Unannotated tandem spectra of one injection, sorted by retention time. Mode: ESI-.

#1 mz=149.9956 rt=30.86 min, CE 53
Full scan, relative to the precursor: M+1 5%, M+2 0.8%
```text
1) 62.048=129
2) 91.991=220
3) 106.006=517
4) 149.996=999
```

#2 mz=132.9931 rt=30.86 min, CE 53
```text
1) 68.996=999
2) 71.014=433
3) 112.986=87
4) 115.005=487
```

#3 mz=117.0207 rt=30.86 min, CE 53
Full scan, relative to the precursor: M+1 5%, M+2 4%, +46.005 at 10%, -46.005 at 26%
```text
1) 55.921=83
2) 73.030=999
3) 99.927=329
4) 103.002=91
5) 117.021=239
```

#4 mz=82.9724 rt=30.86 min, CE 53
```text
1) 57.401=856
2) 62.045=943
3) 73.902=999
4) 80.482=873
```

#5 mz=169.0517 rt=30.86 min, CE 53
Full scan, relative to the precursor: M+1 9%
```text
1) 83.015=854
2) 85.030=999
3) 91.990=883
4) 104.124=551
5) 107.864=589
```

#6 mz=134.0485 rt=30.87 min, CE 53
```text
1) 90.010=345
2) 91.991=456
3) 107.038=439
4) 134.049=999
```

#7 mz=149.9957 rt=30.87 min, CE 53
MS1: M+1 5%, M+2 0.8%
```text
1) 51.627=660
2) 56.147=640
3) 69.246=827
4) 91.990=999
5) 96.336=703
6) 102.288=679
7) 104.415=733
8) 136.295=750
```

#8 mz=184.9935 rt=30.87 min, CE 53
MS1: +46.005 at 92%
```text
1) 68.996=999
2) 91.990=371
3) 102.940=163
4) 108.875=171
5) 114.991=239
6) 139.864=185
```

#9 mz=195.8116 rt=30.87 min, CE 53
```text
1) 61.988=467
2) 91.990=770
3) 115.140=471
4) 160.844=999
```

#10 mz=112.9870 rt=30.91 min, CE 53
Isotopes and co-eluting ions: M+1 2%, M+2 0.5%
```text
1) 68.996=999
2) 112.987=46
```

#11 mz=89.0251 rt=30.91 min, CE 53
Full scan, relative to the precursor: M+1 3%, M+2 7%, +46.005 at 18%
```text
1) 53.120=70
2) 54.025=73
3) 54.298=70
4) 56.503=74
5) 57.635=75
6) 89.025=999
```

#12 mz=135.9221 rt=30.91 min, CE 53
```text
1) 54.654=47
2) 55.417=45
3) 56.411=46
4) 61.988=999
5) 70.297=54
6) 92.716=62
7) 118.265=52
```

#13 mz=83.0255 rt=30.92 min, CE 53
```text
1) 78.393=70
2) 83.026=999
```

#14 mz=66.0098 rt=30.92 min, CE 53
```text
1) 53.859=12
2) 61.509=13
3) 63.916=13
4) 66.010=999
```

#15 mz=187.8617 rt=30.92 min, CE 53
```text
1) 61.988=999
2) 76.929=140
3) 91.992=264
4) 141.870=356
5) 159.880=290
```

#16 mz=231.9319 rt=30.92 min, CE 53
```text
1) 51.422=64
2) 52.865=68
3) 61.988=999
4) 99.927=138
```

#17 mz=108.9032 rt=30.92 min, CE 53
```text
1) 53.364=625
2) 56.530=704
3) 66.719=684
4) 81.681=792
5) 86.750=821
6) 88.287=706
7) 91.992=999
8) 93.494=764
```

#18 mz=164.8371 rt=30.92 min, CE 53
```text
1) 55.100=379
2) 61.988=829
3) 63.166=400
4) 66.308=452
5) 68.601=451
6) 71.526=444
7) 74.686=409
8) 87.843=442
9) 140.655=471
10) 141.069=466
11) 164.838=999
```

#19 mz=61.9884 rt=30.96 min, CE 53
```text
1) 61.988=999
```

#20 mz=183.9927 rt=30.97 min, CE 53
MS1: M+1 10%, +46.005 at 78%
```text
1) 68.996=999
2) 69.999=393
3) 91.991=42
4) 112.987=92
5) 113.990=200
```

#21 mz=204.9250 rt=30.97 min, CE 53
```text
1) 61.988=999
2) 91.993=191
3) 108.118=102
4) 140.114=102
```

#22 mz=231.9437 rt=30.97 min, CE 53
```text
1) 55.528=70
2) 61.988=999
3) 68.761=93
4) 70.836=86
5) 78.737=94
6) 91.275=77
7) 91.991=174
8) 99.927=144
9) 141.439=93
10) 160.680=95
11) 225.585=90
```

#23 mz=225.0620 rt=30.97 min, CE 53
```text
1) 87.010=523
2) 88.961=533
3) 91.993=999
4) 158.959=676
5) 175.844=558
```

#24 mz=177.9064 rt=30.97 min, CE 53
```text
1) 61.988=999
2) 68.948=104
3) 75.919=126
4) 84.095=122
5) 91.992=212
6) 138.984=121
```

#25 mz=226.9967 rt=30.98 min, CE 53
```text
1) 52.188=746
2) 58.441=661
3) 63.632=704
4) 91.021=729
5) 99.010=883
6) 109.211=999
7) 152.531=766
8) 159.273=934
9) 184.972=763
```

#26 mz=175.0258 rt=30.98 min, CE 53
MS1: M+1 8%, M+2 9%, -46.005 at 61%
```text
1) 53.289=640
2) 56.998=517
3) 57.274=574
4) 61.519=669
5) 64.660=722
6) 77.765=783
7) 87.010=999
8) 91.991=802
9) 112.457=647
10) 164.675=779
```

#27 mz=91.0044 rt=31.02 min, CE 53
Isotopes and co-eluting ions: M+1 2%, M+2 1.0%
```text
1) 53.263=862
2) 53.329=807
3) 59.027=924
4) 59.724=757
5) 62.088=800
6) 68.765=815
7) 80.458=999
8) 87.494=920
```

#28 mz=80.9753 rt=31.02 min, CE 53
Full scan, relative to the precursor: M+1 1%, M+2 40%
```text
1) 69.682=908
2) 76.293=999
```

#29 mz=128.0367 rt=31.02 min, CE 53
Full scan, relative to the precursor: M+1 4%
```text
1) 51.402=143
2) 56.040=125
3) 123.034=137
4) 128.037=999
```

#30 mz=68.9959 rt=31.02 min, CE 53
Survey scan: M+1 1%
```text
1) 58.777=999
```

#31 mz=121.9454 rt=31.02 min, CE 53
```text
1) 61.988=999
```

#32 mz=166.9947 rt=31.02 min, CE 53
```text
1) 52.876=121
2) 53.710=114
3) 53.727=122
4) 54.654=123
5) 62.498=128
6) 65.510=140
7) 68.996=999
8) 81.533=136
9) 88.829=135
10) 102.220=157
11) 118.711=136
12) 140.268=140
```

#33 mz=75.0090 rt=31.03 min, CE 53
```text
1) 64.744=270
2) 75.009=999
```

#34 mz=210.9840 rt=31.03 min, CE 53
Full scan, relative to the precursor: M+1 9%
```text
1) 61.989=393
2) 62.008=407
3) 65.057=455
4) 91.990=999
```

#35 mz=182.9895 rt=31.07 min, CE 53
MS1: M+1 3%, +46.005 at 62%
```text
1) 68.996=999
2) 112.987=265
```

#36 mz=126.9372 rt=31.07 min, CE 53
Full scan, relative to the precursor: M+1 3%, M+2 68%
```text
1) 50.572=56
2) 56.572=68
3) 61.846=55
4) 71.538=62
5) 74.311=75
6) 82.947=999
7) 91.991=106
8) 103.600=64
9) 116.409=70
```

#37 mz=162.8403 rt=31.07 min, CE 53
```text
1) 61.988=999
2) 138.871=40
3) 162.841=161
```

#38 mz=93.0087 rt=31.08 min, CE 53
```text
1) 53.021=158
2) 64.007=391
3) 65.015=873
4) 65.999=309
5) 93.010=999
```

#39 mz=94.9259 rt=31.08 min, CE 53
```text
1) 50.873=323
2) 53.573=283
3) 62.276=306
4) 66.597=320
5) 76.932=356
6) 77.501=321
7) 86.719=330
8) 94.926=999
```

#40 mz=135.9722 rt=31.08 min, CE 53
```text
1) 53.340=43
2) 55.400=43
3) 61.988=999
4) 66.804=42
5) 77.168=49
6) 127.652=56
7) 135.973=110
```

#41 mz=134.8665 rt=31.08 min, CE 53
```text
1) 65.015=160
2) 91.993=143
3) 92.026=526
4) 99.927=242
5) 134.867=999
```

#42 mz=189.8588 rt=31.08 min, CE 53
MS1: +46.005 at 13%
```text
1) 61.988=999
2) 91.989=331
3) 91.994=261
4) 143.867=329
5) 161.878=217
```

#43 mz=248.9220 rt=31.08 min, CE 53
```text
1) 55.792=638
2) 61.988=796
3) 65.862=593
4) 81.557=650
5) 85.357=606
6) 94.719=697
7) 99.688=730
8) 99.927=999
9) 183.703=669
10) 185.887=661
11) 186.268=628
```

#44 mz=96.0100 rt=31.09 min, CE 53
```text
1) 50.004=557
2) 59.127=126
3) 60.865=106
4) 61.113=115
5) 68.014=999
6) 89.793=158
7) 96.010=283
```

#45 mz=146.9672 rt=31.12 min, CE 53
```text
1) 61.988=999
```

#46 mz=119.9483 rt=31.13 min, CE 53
```text
1) 61.988=999
```

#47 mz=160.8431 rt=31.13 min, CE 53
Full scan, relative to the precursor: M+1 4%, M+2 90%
```text
1) 51.266=142
2) 59.160=149
3) 78.841=154
4) 80.440=163
5) 91.990=292
6) 160.844=999
```

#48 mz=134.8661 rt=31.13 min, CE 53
```text
1) 65.014=94
2) 66.010=103
3) 91.990=91
4) 92.026=312
5) 99.927=126
6) 134.867=999
```

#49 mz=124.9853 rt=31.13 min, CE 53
```text
1) 61.988=999
2) 70.006=41
3) 91.994=65
4) 96.961=125
```

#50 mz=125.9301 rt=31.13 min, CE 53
```text
1) 51.067=260
2) 53.413=289
3) 54.693=284
4) 58.116=354
5) 66.093=292
6) 67.617=272
7) 101.620=310
8) 125.930=999
```

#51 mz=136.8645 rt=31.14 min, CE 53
```text
1) 65.999=597
2) 79.958=402
3) 80.966=239
4) 93.035=328
5) 94.029=274
6) 96.089=280
7) 110.956=264
8) 136.864=999
```

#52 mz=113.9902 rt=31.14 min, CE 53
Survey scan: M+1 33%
```text
1) 51.198=320
2) 59.309=339
3) 68.996=999
4) 69.999=871
5) 81.280=418
6) 89.607=437
7) 94.487=410
8) 100.204=510
```

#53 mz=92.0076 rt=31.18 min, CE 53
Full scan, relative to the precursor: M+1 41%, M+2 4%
```text
1) 51.431=709
2) 60.220=832
3) 86.719=999
4) 89.154=994
```

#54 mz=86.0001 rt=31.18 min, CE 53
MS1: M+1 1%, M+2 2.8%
```text
1) 60.296=41
2) 86.000=999
```

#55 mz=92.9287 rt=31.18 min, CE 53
```text
1) 60.915=217
2) 64.007=480
3) 65.015=999
4) 65.999=386
5) 92.929=945
```

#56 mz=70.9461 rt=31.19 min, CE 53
```text
1) 50.558=854
2) 54.086=775
3) 55.401=849
4) 55.752=843
5) 57.408=798
6) 57.410=865
7) 57.988=772
8) 62.837=777
9) 64.842=854
10) 66.525=802
11) 66.933=884
12) 67.558=781
13) 68.118=831
14) 68.421=819
15) 68.838=785
16) 68.847=999
17) 68.851=829
18) 69.188=876
```

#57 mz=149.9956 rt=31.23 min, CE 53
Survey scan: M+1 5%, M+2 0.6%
```text
1) 53.042=151
2) 55.021=163
3) 57.939=156
4) 91.992=302
5) 106.006=545
6) 122.001=246
7) 139.822=190
8) 149.996=999
```

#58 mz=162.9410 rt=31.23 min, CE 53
```text
1) 61.988=999
```

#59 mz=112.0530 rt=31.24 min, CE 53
```text
1) 56.362=286
2) 91.991=360
3) 112.053=999
```

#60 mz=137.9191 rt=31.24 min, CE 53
```text
1) 60.834=172
2) 61.988=999
3) 91.993=284
4) 98.365=176
5) 132.931=204
```

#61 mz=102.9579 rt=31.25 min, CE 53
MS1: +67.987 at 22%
```text
1) 61.988=999
2) 65.795=534
3) 68.286=483
4) 91.649=631
```

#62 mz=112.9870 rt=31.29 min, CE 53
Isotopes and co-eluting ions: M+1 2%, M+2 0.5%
```text
1) 68.996=999
```

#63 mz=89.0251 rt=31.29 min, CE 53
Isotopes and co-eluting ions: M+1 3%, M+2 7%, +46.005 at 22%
```text
1) 53.974=55
2) 54.375=49
3) 56.942=49
4) 89.025=999
```

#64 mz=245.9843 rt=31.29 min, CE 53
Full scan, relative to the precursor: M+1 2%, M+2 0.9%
```text
1) 61.988=999
```

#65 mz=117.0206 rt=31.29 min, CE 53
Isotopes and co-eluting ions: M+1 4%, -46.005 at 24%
```text
1) 62.921=83
2) 73.030=999
3) 82.057=95
4) 99.927=462
5) 117.021=286
```

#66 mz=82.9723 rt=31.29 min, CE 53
```text
1) 54.091=834
2) 70.980=875
3) 76.978=999
```

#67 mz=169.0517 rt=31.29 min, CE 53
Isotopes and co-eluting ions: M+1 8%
```text
1) 57.035=365
2) 83.015=999
3) 85.030=384
4) 91.992=372
5) 92.015=385
6) 169.053=711
```

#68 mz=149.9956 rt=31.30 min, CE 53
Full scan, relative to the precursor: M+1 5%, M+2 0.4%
```text
1) 51.503=700
2) 55.836=681
3) 56.781=839
4) 91.992=999
5) 114.128=784
6) 137.611=992
```

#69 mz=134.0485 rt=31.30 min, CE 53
```text
1) 81.110=253
2) 91.989=386
3) 107.038=544
4) 134.049=999
```

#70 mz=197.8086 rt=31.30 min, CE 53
```text
1) 61.988=999
2) 72.877=350
3) 91.989=445
4) 91.994=434
5) 136.159=442
6) 162.840=764
7) 169.829=405
8) 197.809=480
```

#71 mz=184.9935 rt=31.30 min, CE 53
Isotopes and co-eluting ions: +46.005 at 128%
```text
1) 68.996=999
2) 69.999=151
3) 89.993=168
4) 91.991=313
5) 114.991=382
```

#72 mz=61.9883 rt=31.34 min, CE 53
```text
1) 61.988=999
```

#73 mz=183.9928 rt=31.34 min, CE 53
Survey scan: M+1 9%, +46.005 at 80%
```text
1) 68.996=999
2) 69.999=453
3) 91.990=56
4) 112.987=77
5) 113.990=196
```

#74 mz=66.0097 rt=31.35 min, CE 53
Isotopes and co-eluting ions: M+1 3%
```text
1) 53.202=12
2) 57.204=13
3) 66.010=999
```

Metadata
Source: Mus musculus
Acquired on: Thermo Q Exactive Orbitrap
Treatment: vehicle (saline)
Material: duodenum intestinal content
Time: 4 h after injection
This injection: treatment group: Vehicle; sample source: Intestinal content; chromatography: HILIC; Merck SeQuant ZIC-HILIC (150 x 2.1 mm, 5 µm)
Data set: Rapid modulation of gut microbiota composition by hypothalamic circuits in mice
